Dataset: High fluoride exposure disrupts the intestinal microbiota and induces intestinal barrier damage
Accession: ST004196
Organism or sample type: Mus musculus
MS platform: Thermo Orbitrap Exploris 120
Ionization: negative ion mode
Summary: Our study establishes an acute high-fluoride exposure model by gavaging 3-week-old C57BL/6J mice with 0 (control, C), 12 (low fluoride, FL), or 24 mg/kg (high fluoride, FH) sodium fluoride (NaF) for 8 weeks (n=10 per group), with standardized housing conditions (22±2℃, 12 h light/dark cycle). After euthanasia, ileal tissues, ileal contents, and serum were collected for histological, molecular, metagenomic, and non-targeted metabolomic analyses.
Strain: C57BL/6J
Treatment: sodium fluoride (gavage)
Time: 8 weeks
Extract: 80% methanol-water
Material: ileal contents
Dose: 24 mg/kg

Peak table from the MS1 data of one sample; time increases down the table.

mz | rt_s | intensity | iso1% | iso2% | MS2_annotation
271.227 | 337 | 1.3e7 | 18 | 2 |
134.894 | 337 | 8.5e6 | - | - |
115.920 | 337 | 4.7e6 | - | - |
269.154 | 337 | 4.7e6 | 20 | 2 | C18H21O2-
452.277 | 339 | 5.9e6 | 42 | - | LPE 16:0, C21H44NO7P [M-H]-
575.358 | 340 | 6.5e6 | 34 | - |
540.330 | 340 | 2.8e7 | 27 | 6 |
115.920 | 340 | 5.1e6 | - | - |
790.559 | 341 | 4.7e6 | 47 | 12 |
295.227 | 342 | 1.3e8 | 20 | 2 | C18H31O3-
134.894 | 342 | 1.3e7 | - | - |
395.152 | 342 | 8.9e6 | 28 | 6 |
331.204 | 342 | 4.6e6 | 21 | 28 |
591.462 | 342 | 4.5e6 | 39 | - | C36H63O6-
414.126 | 342 | 4.0e6 | 24 | 32 |
442.295 | 343 | 7.6e6 | 30 | 6 | C27H40NO4-
631.347 | 343 | 2.2e7 | 37 | 10 | C35H51O10-
343.227 | 344 | 2.0e7 | 25 | 3 |
319.227 | 344 | 1.9e7 | 22 | 3 | C20H31O3-
444.311 | 347 | 4.2e7 | 30 | 4 | C27H42NO4-
144.923 | 347 | 4.5e7 | - | - |
544.236 | 347 | 1.3e7 | 39 | 11 |
216.853 | 348 | 8.0e6 | - | - |
297.243 | 348 | 3.0e8 | 20 | 2 |
397.168 | 348 | 1.8e8 | 29 | 5 |
465.303 | 348 | 5.1e7 | 32 | 3 |
115.920 | 348 | 1.3e7 | 2 | - |
497.093 | 348 | 1.2e7 | 39 | 13 |
595.493 | 348 | 1.2e7 | 36 | 8 | C36H67O6-
395.173 | 348 | 9.5e6 | 19 | - |
410.327 | 348 | 8.8e6 | 30 | 6 | C24H44NO4-
101.933 | 348 | 6.5e6 | - | - |
393.136 | 348 | 6.1e6 | 32 | 4 |
333.219 | 348 | 1.2e7 | 19 | 33 |
117.928 | 348 | 5.8e6 | 10 | - |
145.923 | 348 | 5.4e6 | - | - |
393.275 | 348 | 5.3e6 | 28 | 5 | C22H37N2O4-
458.084 | 348 | 5.1e6 | 23 | 92 |
365.230 | 348 | 4.4e6 | 22 | - | C19H34NaO5-
134.894 | 349 | 1.9e7 | - | - |
416.142 | 349 | 5.2e6 | 25 | 34 |
293.212 | 351 | 7.3e6 | 19 | - | C18H29O3-
453.300 | 352 | 7.2e6 | 31 | 5 |
337.238 | 353 | 8.7e6 | 23 | 3 | C20H33O4-
134.894 | 353 | 7.9e6 | - | - |
101.933 | 355 | 4.1e6 | - | - |
134.894 | 356 | 8.2e6 | - | - |
577.374 | 356 | 5.8e6 | 37 | - | C33H53O8-
144.923 | 357 | 2.8e7 | - | - |
197.808 | 357 | 2.4e7 | - | - |
195.811 | 357 | 2.0e7 | 2 | 1 |
134.894 | 357 | 1.7e7 | - | - |
199.805 | 357 | 1.1e7 | - | - |
579.389 | 357 | 4.0e6 | 38 | 8 | C33H55O8-
101.934 | 358 | 4.4e6 | - | - |
144.923 | 359 | 3.3e7 | - | - |
134.894 | 359 | 2.4e7 | - | - |
136.891 | 359 | 7.3e6 | - | - |
134.894 | 360 | 2.8e7 | - | - |
577.374 | 360 | 6.0e6 | 30 | - |
457.225 | 360 | 5.0e6 | 33 | 7 |
283.170 | 361 | 6.4e6 | 21 | 2 | C19H23O2-
144.923 | 361 | 4.4e7 | - | - |
136.891 | 361 | 8.8e6 | - | - |
101.934 | 361 | 6.7e6 | - | - |
311.201 | 362 | 2.1e7 | 22 | 3 |
593.368 | 363 | 4.6e6 | 33 | 8 | C33H53O9-
442.295 | 364 | 3.0e7 | 29 | 4 | C27H40NO4-
336.254 | 369 | 4.5e6 | 22 | 2 |
134.894 | 369 | 1.4e7 | - | - |
144.923 | 371 | 3.9e7 | - | - |
476.277 | 371 | 9.8e6 | - | - | C23H43NO7P-
358.251 | 371 | 4.6e6 | 22 | 29 |
134.894 | 372 | 1.9e7 | - | - |
480.308 | 372 | 7.4e6 | 28 | 5 |
144.923 | 374 | 3.9e7 | - | - |
136.891 | 375 | 6.4e6 | - | - |
144.923 | 377 | 4.0e7 | - | - |
134.894 | 377 | 2.0e7 | - | - |
136.891 | 378 | 6.5e6 | - | - |
144.923 | 379 | 4.0e7 | - | - |
424.285 | 381 | 1.3e7 | 31 | 4 | C27H38NO3-
136.891 | 381 | 7.1e6 | - | - |
621.400 | 381 | 4.7e6 | 38 | 10 | C35H57O9-
134.894 | 381 | 2.2e7 | - | - |
144.923 | 381 | 4.7e7 | - | - |
101.934 | 381 | 7.3e6 | - | - |
444.311 | 383 | 7.8e6 | 29 | 4 |
325.217 | 385 | 6.4e6 | 23 | 3 | C22H29O2-
98.939 | 385 | 4.6e6 | - | - |
134.894 | 386 | 2.3e7 | - | - |
136.891 | 386 | 7.3e6 | - | - |
144.923 | 386 | 7.6e7 | - | - |
621.436 | 386 | 9.7e6 | 39 | 9 | C36H61O8-
145.923 | 386 | 8.0e6 | - | - |
117.928 | 386 | 4.2e6 | - | - |
377.141 | 386 | 8.7e6 | 26 | 4 |
134.894 | 387 | 2.1e7 | - | - |
363.202 | 388 | 8.4e6 | 21 | 7 |
271.227 | 390 | 3.3e7 | 17 | 2 | C16H31O3-
134.894 | 391 | 2.6e7 | - | - |
474.300 | 391 | 4.5e6 | 34 | 4 |
144.923 | 393 | 6.9e7 | - | - |
134.894 | 393 | 2.9e7 | - | - |
136.891 | 393 | 9.3e6 | - | - |
145.923 | 393 | 7.9e6 | - | - |
98.939 | 393 | 4.5e6 | - | - |
427.157 | 393 | 7.3e6 | 31 | 6 |
134.894 | 393 | 2.9e7 | - | - |
450.300 | 397 | 5.0e6 | 32 | 5 |
423.326 | 398 | 5.0e6 | 32 | 6 |
134.894 | 399 | 2.1e7 | - | - |
327.290 | 399 | 9.5e6 | 21 | 3 | C20H39O3-
426.300 | 400 | 8.2e7 | 29 | 5 | C27H40NO3-
526.225 | 400 | 2.3e7 | 39 | 9 |
853.608 | 400 | 6.8e6 | 58 | 20 | C54H81N2O6-
462.277 | 400 | 6.5e6 | 30 | 32 |
144.923 | 401 | 7.2e7 | - | - |
134.894 | 401 | 2.6e7 | - | - |
136.891 | 401 | 8.2e6 | - | - |
403.157 | 401 | 5.6e6 | 27 | 6 |
392.316 | 403 | 1.5e7 | 28 | 4 |
492.342 | 404 | 1.3e7 | - | - |
537.346 | 404 | 9.6e6 | - | - |
493.338 | 404 | 4.2e6 | 29 | 5 |
491.340 | 405 | 3.2e7 | - | - |
134.894 | 405 | 1.8e7 | - | - |
144.923 | 405 | 6.2e7 | - | - |
136.891 | 406 | 8.4e6 | - | - |
134.894 | 407 | 3.4e7 | - | - |
136.891 | 407 | 1.0e7 | - | - |
98.939 | 407 | 8.9e6 | - | - |
527.317 | 407 | 8.3e6 | - | - |
529.314 | 407 | 4.1e6 | - | - |
383.188 | 408 | 7.7e7 | 29 | 4 |
778.567 | 408 | 6.2e6 | 45 | 13 | C41H80NO12-
571.257 | 408 | 4.6e6 | 44 | 10 |
100.933 | 408 | 2.0e8 | - | - |
144.923 | 408 | 1.5e8 | - | - |
115.920 | 408 | 3.8e7 | 1 | 3 |
471.332 | 408 | 2.0e7 | 30 | 6 | C26H47O7-
114.934 | 408 | 7.3e6 | - | - |
353.305 | 408 | 7.3e6 | 25 | - | C22H41O3-
142.929 | 408 | 7.0e6 | - | - |
327.290 | 408 | 5.4e6 | 27 | - | C20H39O3-
381.194 | 408 | 4.1e6 | - | - |
379.157 | 409 | 2.1e8 | 29 | 4 |
465.303 | 409 | 1.5e8 | 29 | 3 |
116.928 | 409 | 1.4e8 | - | - |
216.853 | 409 | 1.4e7 | - | - |
476.277 | 409 | 1.4e7 | 28 | 5 | C23H43NO7P-
377.163 | 409 | 1.1e7 | 22 | - |
397.368 | 409 | 9.2e6 | 27 | 5 | C25H49O3-
630.509 | 409 | 6.7e6 | 44 | 13 |
600.520 | 409 | 6.4e6 | 39 | 9 | C35H70NO6-
231.931 | 409 | 6.3e6 | - | - |
279.232 | 409 | 4.7e6 | 22 | - |
285.243 | 409 | 4.5e6 | 19 | - | C17H33O3-
339.199 | 409 | 4.2e6 | 19 | 9 |
265.147 | 409 | 2.3e7 | 15 | 5 | C12H26O4S [M-H]-
369.336 | 409 | 2.0e7 | 25 | 4 |
426.300 | 409 | 6.4e6 | 30 | 7 |
101.934 | 409 | 2.3e7 | - | - |
117.928 | 409 | 1.4e7 | 8 | - |
132.923 | 409 | 1.1e7 | - | - |
98.939 | 409 | 9.8e6 | - | - |
102.932 | 409 | 5.4e6 | - | - |
145.923 | 409 | 1.5e7 | 10 | - |
452.316 | 410 | 7.9e6 | 36 | 5 |
429.194 | 412 | 3.0e7 | 30 | 7 |
128.010 | 412 | 4.8e6 | - | - | C3H2N3O3-
134.894 | 413 | 3.4e7 | - | - |
379.233 | 415 | 2.7e8 | 27 | 6 |
333.228 | 415 | 3.3e7 | 22 | 6 |
369.204 | 415 | 2.7e7 | 23 | 35 |
134.894 | 418 | 2.0e7 | - | - |
355.321 | 418 | 8.2e6 | 26 | - | C22H43O3-
134.894 | 420 | 2.3e7 | - | - |
136.891 | 420 | 7.0e6 | - | - |
402.300 | 422 | 8.0e6 | 27 | 4 | C25H41NO3 [M-H]-
381.336 | 427 | 7.4e6 | - | - |
136.891 | 429 | 7.1e6 | - | - |
134.894 | 430 | 2.3e7 | - | - |
428.316 | 431 | 3.0e7 | 30 | 5 | C27H42NO3-
528.241 | 431 | 7.7e6 | 39 | 10 |
134.894 | 431 | 2.4e7 | - | - |
136.891 | 432 | 7.6e6 | - | - |
144.923 | 437 | 9.7e7 | - | - |
134.894 | 437 | 2.3e7 | - | - |
145.923 | 437 | 1.0e7 | 11 | - |
136.891 | 437 | 6.9e6 | - | - |
117.928 | 437 | 8.5e6 | - | - |
411.220 | 437 | 8.4e6 | 29 | - |
394.332 | 438 | 5.6e6 | 28 | 4 | C24H44NO3-
355.157 | 438 | 1.1e8 | 25 | 3 |
144.923 | 438 | 1.1e8 | 1 | - |
606.509 | 438 | 1.6e7 | 42 | 11 | C37H68NO5-
596.480 | 438 | 1.4e7 | 38 | 32 |
98.939 | 438 | 8.4e6 | - | - |
383.352 | 438 | 7.4e6 | 26 | - | C24H47O3-
